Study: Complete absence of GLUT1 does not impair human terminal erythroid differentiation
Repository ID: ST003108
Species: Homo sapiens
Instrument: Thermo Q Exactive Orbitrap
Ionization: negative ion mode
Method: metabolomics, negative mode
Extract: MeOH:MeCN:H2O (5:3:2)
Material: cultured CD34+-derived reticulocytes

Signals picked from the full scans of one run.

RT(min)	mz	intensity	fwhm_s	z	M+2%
3.31	854.591	8.7e3	2	-	-
3.31	254.220	5.8e3	4	-	-
3.31	869.185	1.4e4	4	-	-
3.31	780.585	1.1e4	19	-	-
3.31	690.582	8.1e3	6	-	-
3.31	596.348	6.3e3	3	-	-
3.32	786.672	8.4e3	4	-	-
3.32	687.475	8.4e3	6	-	-
3.32	823.646	7.6e3	7	-	-
3.32	215.128	7.1e3	6	-	-
3.32	227.165	6.7e3	6	-	-
3.32	183.102	6.6e3	3	-	-
3.32	168.029	6.3e3	6	-	-
3.33	299.259	6.0e3	4	-	-
3.34	499.090	9.3e3	6	-	-
3.34	672.454	9.2e3	5	-	-
3.34	102.955	7.4e3	9	-	-
3.34	726.497	6.3e3	4	-	-
3.34	279.187	6.3e3	5	-	-
3.36	311.117	8.9e3	21	-	-
3.36	150.001	7.4e3	15	-	-
3.36	181.024	6.4e3	3	-	-
3.36	190.014	6.0e3	4	-	-
3.37	126.934	1.3e4	46	-	-
3.37	125.899	1.1e4	6	-	-
3.37	595.372	9.1e3	3	-	-
3.37	535.350	8.1e3	7	-	-
3.37	227.092	7.1e3	4	-	-
3.37	144.044	6.3e3	4	-	-
3.37	765.562	6.1e3	3	-	-
3.37	241.144	5.6e3	3	-	-
3.37	242.220	5.6e3	4	-	-
3.38	217.853	6.9e3	2	-	-
3.39	205.159	6.9e3	2	-	-
3.39	353.342	6.3e3	3	-	-
3.39	702.542	6.0e3	2	-	-
3.40	682.549	6.2e3	4	-	-
3.40	645.130	6.1e3	2	-	-
3.41	487.418	7.0e3	5	-	-
3.41	337.206	5.5e3	2	-	-
3.41	403.288	8.8e3	8	-	-
3.41	197.013	7.8e3	11	-	-
3.42	125.898	1.6e4	4	-	-
3.43	297.153	7.4e4	45	1	11
3.43	159.101	1.3e4	52	-	-
3.43	343.219	1.3e4	2	-	-
3.43	135.944	1.1e4	27	-	-
3.43	128.931	1.0e4	14	-	-
3.43	166.013	9.8e3	14	-	-
3.43	514.359	9.0e3	7	-	-
3.43	130.049	8.8e3	2	-	-
3.43	227.014	8.4e3	6	-	-
3.43	79.956	7.9e3	4	-	-
3.43	144.065	7.9e3	4	-	-
3.43	846.564	7.8e3	6	-	-
3.43	275.168	7.6e3	6	-	-
3.43	127.896	7.5e3	3	-	-
3.43	850.469	7.1e3	7	-	-
3.43	141.091	7.0e3	6	-	-
3.43	177.058	7.0e3	6	-	-
3.43	175.042	6.6e3	6	-	-
3.43	589.468	4.5e4	2	-	-
3.43	341.223	4.3e4	2	-	-
3.43	567.535	4.3e4	2	1	-
3.43	319.241	4.2e4	3	-	-
3.43	757.656	4.1e4	3	1	-
3.43	445.372	4.1e4	2	1	-
3.43	329.270	3.8e4	2	-	-
3.43	351.251	3.6e4	2	-	-
3.43	383.189	2.8e4	2	-	-
3.43	287.994	2.3e4	43	-	-
3.43	158.911	2.1e4	40	-	-
3.43	248.080	2.1e4	3	-	-
3.43	321.237	1.9e4	2	-	-
3.43	487.268	1.8e4	20	-	-
3.43	393.296	1.8e4	22	-	-
3.43	523.349	1.8e4	2	-	-
3.43	140.985	1.3e4	9	-	-
3.43	327.180	1.1e4	17	-	-
3.43	451.291	9.5e3	5	-	-
3.43	231.175	9.2e3	4	-	-
3.43	96.007	8.6e3	3	-	-
3.43	160.942	8.0e3	4	-	-
3.43	154.964	7.9e3	3	-	-
3.43	152.034	7.9e3	3	-	-
3.43	125.059	6.6e3	16	-	-
3.43	227.128	6.6e3	12	-	-
3.44	925.845	1.4e4	2	1	-
3.44	267.143	1.3e4	11	-	-
3.45	515.281	1.0e4	25	-	-
3.45	213.076	1.0e4	14	-	-
3.45	401.141	9.1e3	4	-	-
3.45	170.045	7.6e3	5	-	-
3.45	203.074	5.9e3	6	-	-
3.45	786.672	9.8e3	8	-	-
3.45	378.293	7.4e3	4	-	-
3.46	723.478	3.4e4	3	-	-
3.46	819.551	2.0e4	9	1	-
3.46	755.526	1.8e4	6	-	-
3.46	497.093	1.7e4	20	-	-
3.46	136.897	1.6e4	4	-	-
3.46	279.163	1.5e4	9	-	-
3.46	680.477	1.4e4	18	-	-
3.46	499.090	1.2e4	6	-	-
3.46	371.138	1.1e4	6	-	-
3.46	227.092	1.1e4	6	-	-
3.46	765.562	1.0e4	5	-	-
3.46	615.360	1.0e4	8	-	-
3.46	313.165	1.0e4	20	-	-
3.46	822.650	9.7e3	5	-	-
3.46	677.450	9.4e3	6	-	-
3.46	423.074	9.3e3	8	-	-
3.46	239.067	9.1e3	3	-	-
3.46	155.107	8.8e3	13	-	-
3.46	365.088	8.8e3	5	-	-
3.46	720.151	8.7e3	2	-	-
3.46	259.118	8.6e3	24	-	-
3.46	367.358	8.3e3	2	-	-
3.46	596.347	7.9e3	5	-	-
3.46	827.563	7.7e3	9	-	-
3.46	381.259	7.3e3	2	-	-
3.47	470.261	9.7e3	22	-	-
3.47	363.185	6.6e3	2	-	-
3.47	309.280	2.1e4	3	-	-
3.47	475.391	1.2e4	9	-	-
3.48	687.474	9.2e3	12	-	-
3.49	177.094	7.9e3	4	-	-
3.49	113.023	7.8e3	4	-	-
3.51	198.063	9.9e3	14	-	-
3.51	144.065	8.2e3	5	-	-
3.51	152.034	7.2e3	5	-	-
3.51	779.518	6.1e3	4	-	-
3.52	326.187	3.5e4	44	-	-
3.52	110.974	2.1e4	16	-	-
3.52	137.985	1.5e4	54	-	-
3.52	762.584	1.2e4	6	-	-
3.52	144.110	8.8e3	11	-	-
3.52	307.202	8.5e3	7	-	-
3.52	149.993	8.3e3	3	-	-
3.52	96.007	8.1e3	7	-	-
3.52	681.480	7.2e3	3	-	-
3.52	161.026	6.9e3	5	-	-
3.52	79.956	6.9e3	6	-	-
3.52	172.141	6.4e3	3	-	-
3.52	112.039	6.0e3	3	-	-
3.52	823.646	5.8e3	3	-	-
3.52	392.320	5.8e3	4	-	-
3.53	677.295	1.4e4	2	-	-
3.53	80.964	7.1e3	3	-	-
3.54	159.029	7.1e3	3	-	-
3.54	267.233	5.7e3	4	-	-
3.56	705.479	8.0e3	3	-	-
3.56	913.583	1.6e4	2	-	-
3.56	255.088	8.2e3	4	-	-
3.58	136.897	1.9e4	10	-	-
3.58	557.469	8.5e3	2	-	-
3.58	102.955	8.1e3	7	-	-
3.58	179.988	7.6e3	3	-	-
3.58	130.943	6.0e3	6	-	-
3.59	593.445	2.0e4	3	-	-
3.59	409.311	1.9e4	3	-	-
3.59	585.528	9.1e3	13	-	-
3.59	515.214	2.4e4	3	-	-
3.59	551.191	2.1e4	3	-	-
3.59	553.187	1.2e4	2	-	-
3.59	127.075	8.2e3	5	-	-
3.59	330.291	6.3e3	3	-	-
3.60	719.149	2.5e4	6	1	76
3.61	205.053	8.3e3	4	-	-
3.61	113.023	7.7e3	3	-	-
3.62	475.390	1.5e4	4	-	-
3.62	116.971	1.5e4	12	-	-
3.62	395.239	9.5e3	3	-	-
3.62	118.028	7.9e3	7	-	-
3.62	111.007	7.3e3	4	-	-
3.62	152.034	7.3e3	2	-	-
3.62	425.364	6.7e3	2	-	-
3.63	160.910	1.4e4	45	-	-
3.63	347.094	1.3e4	13	-	-
3.63	211.133	7.9e3	3	-	-
3.63	366.165	1.5e4	9	-	-
3.63	523.377	1.2e4	4	-	-
3.63	573.108	9.3e3	2	-	-
3.63	144.044	7.6e3	5	-	-
3.63	143.034	7.6e3	2	-	-
3.63	112.039	7.0e3	4	-	-
3.64	535.407	5.7e4	19	-	-
3.64	467.286	4.1e4	18	1	-
3.64	569.328	3.8e4	27	1	-
3.64	654.461	3.1e4	19	-	-
3.64	125.898	2.7e4	11	-	-
3.64	159.941	1.9e4	12	-	-
3.64	514.359	1.3e4	6	-	-
3.64	823.645	1.2e4	8	-	-
3.64	367.215	1.2e4	38	-	-
3.64	572.328	1.2e4	3	-	-
3.64	842.546	9.3e3	7	-	-
3.64	756.529	9.2e3	5	-	-
3.64	408.268	9.1e3	10	-	-
3.64	227.128	8.7e3	6	-	-
3.64	611.329	7.3e3	6	-	-
3.64	190.014	6.7e3	3	-	-
3.65	172.957	7.0e3	3	-	-
3.66	365.164	5.9e4	22	-	-
3.66	513.358	3.0e4	16	-	-
3.66	168.998	1.8e4	21	-	-
3.66	253.093	1.3e4	21	-	-
3.66	851.473	1.0e4	2	-	-
3.66	282.252	1.0e4	23	-	-
3.66	116.961	7.6e3	7	-	-
3.67	241.073	3.7e4	50	-	-
3.67	100.966	3.3e4	49	-	-
3.67	108.900	1.8e4	9	-	-
3.67	311.295	1.6e4	4	-	-
3.67	156.990	1.0e4	14	-	-
3.67	255.196	9.8e3	8	-	-
3.67	199.006	9.1e3	3	-	-
3.67	70.028	8.6e3	4	-	-
3.67	141.091	7.4e3	7	-	-
3.67	403.288	1.3e4	7	-	-
3.67	757.526	8.0e3	3	-	-
3.67	111.007	7.8e3	2	-	-
3.67	367.161	6.7e3	3	-	-
3.68	84.027	1.9e4	6	-	-
3.68	100.924	1.4e4	6	-	-
3.68	169.015	1.2e4	16	-	-
3.68	271.228	1.1e4	46	-	-
3.68	227.014	1.1e4	2	-	-
3.68	202.970	1.1e4	12	-	-
3.68	275.168	1.1e4	9	-	-
3.68	231.175	7.8e3	4	-	-
3.69	441.263	8.4e3	5	-	-
3.69	128.009	7.4e4	54	-	-
3.69	297.280	2.5e4	3	-	-
3.69	344.174	1.8e4	10	-	-
3.69	112.014	1.1e4	11	-	-
3.69	371.138	1.0e4	11	-	-
3.69	167.019	8.8e3	16	-	-
3.69	110.898	8.7e3	3	-	-
3.69	177.094	8.0e3	6	-	-
3.69	222.124	7.8e3	9	-	-
3.70	407.265	3.5e4	10	-	-
3.70	425.185	3.2e4	18	-	-
3.70	285.083	3.1e4	12	-	-
3.70	821.647	1.8e4	7	-	-
3.70	571.326	1.8e4	9	-	-
3.70	99.007	1.2e4	7	-	-
3.70	228.204	1.2e4	9	-	-
3.71	653.459	7.1e4	18	-	-
3.71	125.899	5.3e4	6	-	-
3.71	419.151	5.2e4	13	1	-
3.71	723.478	4.9e4	2	2	-
3.71	579.356	4.8e4	7	1	-
3.71	453.271	4.0e4	9	-	-
3.71	237.098	3.8e4	18	-	-
3.71	114.948	3.2e4	23	-	-
3.71	844.562	3.1e4	4	1	-
3.71	411.170	2.9e4	4	-	-
3.71	655.456	2.9e4	10	1	-
3.71	818.542	2.6e4	6	-	-
3.71	850.468	2.5e4	3	-	-
3.71	536.407	2.3e4	9	-	-
3.71	217.853	2.0e4	7	-	-
3.71	843.550	2.0e4	4	-	-
3.71	397.254	1.9e4	10	-	-
3.71	161.099	1.8e4	11	-	-
3.71	681.580	1.7e4	7	-	-
3.71	200.985	1.6e4	8	-	-
3.71	867.467	1.6e4	4	-	-
3.71	207.105	1.5e4	3	-	-
3.71	97.064	1.4e4	6	-	-
3.71	311.117	1.2e4	16	-	-
3.71	673.461	1.2e4	3	-	-
3.71	112.953	9.3e3	4	-	-
3.71	684.456	6.5e4	2	2	-
3.71	788.520	3.7e4	4	1	-
3.71	671.447	2.8e4	2	2	-
3.71	785.669	2.2e4	4	-	-
3.71	239.093	1.8e4	14	-	-
3.72	215.051	4.5e4	21	-	-
3.72	692.472	3.1e4	2	-	-
3.72	765.527	2.6e4	4	-	-
3.72	255.088	1.0e4	7	-	-
3.73	828.574	6.0e4	3	1	-
3.73	740.523	5.6e4	4	1	-
3.73	794.569	5.0e4	4	1	-
3.73	714.509	4.6e4	4	1	-
3.73	700.529	4.4e4	4	1	-
3.73	736.492	3.5e4	9	1	-
3.73	668.472	3.4e4	2	-	-
3.73	792.528	3.1e4	7	-	-
3.73	554.302	3.1e4	2	-	-
3.73	288.072	3.0e4	4	-	-
3.73	735.522	2.7e4	4	-	-
3.73	764.557	2.5e4	2	-	-
3.73	468.135	2.4e4	2	-	-
3.73	910.455	2.4e4	2	-	-
3.73	695.466	1.5e4	3	-	-
3.73	724.525	1.3e4	7	-	-
3.73	215.092	7.3e4	4	-	-
3.73	745.553	7.1e4	2	1	-
3.73	116.034	6.8e4	3	-	-
3.73	744.554	6.7e4	4	-	-
3.73	564.330	6.4e4	2	-	-
3.73	737.537	6.4e4	4	1	-
3.73	138.889	6.4e4	3	-	-
3.73	792.560	6.0e4	3	1	-
3.73	231.087	5.9e4	2	-	-
3.73	832.511	5.6e4	3	1	-
3.73	854.591	5.3e4	2	1	-
3.73	470.151	5.3e4	2	-	-
3.73	159.047	4.9e4	7	-	-
3.73	738.508	4.9e4	4	1	-
3.73	189.058	4.6e4	4	-	-
3.73	788.546	4.3e4	2	-	-
3.73	159.040	4.1e4	2	-	-
3.73	175.042	3.9e4	3	-	-
3.73	229.108	3.9e4	2	-	-
3.73	114.018	3.8e4	10	-	-
3.73	866.592	3.6e4	2	1	-
3.73	245.103	3.3e4	9	-	-
3.73	786.531	3.2e4	2	-	-
3.73	259.118	3.1e4	2	-	-
3.73	229.071	3.0e4	2	-	-
3.73	231.123	3.0e4	2	-	-
3.73	130.050	3.0e4	4	-	-
3.73	243.123	2.8e4	2	-	-
3.73	726.544	2.8e4	4	-	-
3.73	257.939	2.8e4	4	-	-
3.73	202.046	2.7e4	2	-	-
3.73	824.544	2.6e4	2	-	-
3.73	168.032	2.5e4	2	-	-
3.73	132.029	2.5e4	6	-	-
3.73	864.576	2.4e4	2	-	-
3.73	736.526	2.4e4	3	-	-
3.73	257.103	2.2e4	4	-	-
3.73	257.139	2.1e4	3	-	-
3.73	814.557	2.1e4	2	-	-
3.73	87.018	2.0e4	2	-	-
3.73	421.148	2.0e4	10	-	-
3.73	838.597	2.0e4	2	-	-
3.73	271.119	1.8e4	4	-	-
3.73	470.261	1.8e4	4	-	-
3.73	221.081	1.8e4	10	-	-
3.73	160.060	1.7e4	2	-	-
3.73	852.575	1.7e4	2	-	-
3.73	868.489	1.7e4	2	-	-
3.73	241.108	1.6e4	3	-	-
3.73	301.129	1.6e4	3	-	-
3.73	775.597	1.5e4	2	-	-
3.73	164.034	1.3e4	5	-	-
3.74	759.566	7.0e4	4	1	-
3.74	93.000	6.0e4	4	-	-
3.74	187.060	5.8e4	2	-	-
3.74	341.109	5.7e4	2	-	-
3.74	165.018	5.5e4	7	-	-
3.74	170.045	5.4e4	2	-	-
3.74	868.607	5.2e4	3	1	-
3.74	379.082	5.0e4	2	-	-
3.74	161.026	4.7e4	3	-	-
3.74	173.044	4.6e4	6	-	-
3.74	98.023	4.0e4	4	-	-
3.74	171.065	4.0e4	4	-	-
3.74	142.050	3.9e4	4	-	-
3.74	166.039	3.8e4	8	-	-
3.74	185.081	3.2e4	3	-	-
3.74	163.042	3.2e4	2	-	-
3.74	175.060	3.1e4	3	-	-
3.74	852.612	2.8e4	2	-	-
3.74	189.076	2.7e4	2	-	-
3.74	273.134	2.7e4	3	-	-
3.74	74.989	2.6e4	4	-	-
3.74	205.053	2.5e4	3	-	-
3.74	826.597	2.3e4	2	-	-
3.74	846.623	2.2e4	2	-	-
3.74	789.612	2.2e4	2	-	-
3.74	199.097	2.1e4	6	-	-
3.74	790.561	2.1e4	2	-	-
3.74	508.340	2.0e4	3	-	-
3.74	163.060	1.9e4	4	-	-
3.74	169.086	1.9e4	9	-	-
3.74	99.044	1.8e4	5	-	-
3.74	102.018	1.6e4	5	-	-
3.74	83.049	1.6e4	2	-	-
3.74	279.233	1.6e4	6	-	-
3.74	156.029	1.5e4	4	-	-
3.74	287.114	1.4e4	5	-	-
3.75	115.039	6.5e4	7	-	-
3.75	121.943	6.3e4	2	-	-
3.75	85.028	6.0e4	4	-	-
3.75	201.112	5.7e4	2	-	-
3.75	224.027	4.8e4	4	-	-
3.75	743.140	4.5e4	4	1	54
3.75	185.060	4.3e4	7	-	-
3.75	240.058	4.2e4	8	-	-
3.75	297.047	4.1e4	5	-	-
3.75	171.047	3.6e4	15	-	-
3.75	104.952	3.4e4	2	-	-
3.75	461.116	3.3e4	5	-	-
3.75	169.065	3.3e4	6	-	-
